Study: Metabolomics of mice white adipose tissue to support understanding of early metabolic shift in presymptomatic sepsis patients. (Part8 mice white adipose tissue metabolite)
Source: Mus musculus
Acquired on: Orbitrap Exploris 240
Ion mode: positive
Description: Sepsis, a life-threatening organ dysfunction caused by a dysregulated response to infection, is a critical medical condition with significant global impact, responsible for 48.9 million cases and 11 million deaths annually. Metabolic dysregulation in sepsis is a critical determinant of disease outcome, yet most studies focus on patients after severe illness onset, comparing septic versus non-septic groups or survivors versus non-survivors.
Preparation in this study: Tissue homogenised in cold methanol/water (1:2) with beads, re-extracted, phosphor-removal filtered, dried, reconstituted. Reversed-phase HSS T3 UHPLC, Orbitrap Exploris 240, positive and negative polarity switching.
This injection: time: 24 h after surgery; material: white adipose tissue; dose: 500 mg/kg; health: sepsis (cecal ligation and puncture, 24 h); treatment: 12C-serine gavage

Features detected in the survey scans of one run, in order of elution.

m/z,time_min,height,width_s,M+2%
470.812,12.22,5.8e4,7,-
474.415,12.23,9.4e4,35,-
139.075,12.23,7.8e4,32,-
595.371,12.23,7.3e4,22,-
119.086,12.23,6.1e4,30,-
471.796,12.23,6.1e4,5,-
489.315,12.23,5.4e4,11,-
269.174,12.23,5.0e4,6,-
466.374,12.24,2.0e5,9,-
344.316,12.24,1.9e5,5,-
143.070,12.24,7.8e4,108,-
481.891,12.24,7.1e4,19,-
158.118,12.24,5.9e4,9,-
716.437,12.24,5.9e4,15,-
614.484,12.26,2.5e5,7,-
337.272,12.27,1.0e5,75,-
88.087,12.27,5.6e4,11,-
570.458,12.28,2.5e5,8,-
297.279,12.28,1.8e5,7,-
135.117,12.28,8.8e4,25,-
253.143,12.28,7.8e4,84,-
587.868,12.28,7.1e4,7,-
303.289,12.28,6.1e4,6,-
440.268,12.28,5.7e4,9,-
114.055,12.28,5.6e4,5,-
257.248,12.29,6.8e4,14,-
103.050,12.29,6.6e4,26,-
246.178,12.29,5.8e4,13,-
445.288,12.29,5.4e4,5,-
684.297,12.29,5.4e4,5,-
554.429,12.30,1.3e5,6,-
624.236,12.30,7.7e4,61,-
153.127,12.30,7.0e4,30,-
309.227,12.30,6.5e4,9,-
158.962,12.30,6.5e4,28,-
237.221,12.30,5.6e4,5,-
573.358,12.31,7.3e4,8,-
193.159,12.31,6.9e4,28,-
481.891,12.31,6.2e4,4,-
642.478,12.32,1.6e5,7,-
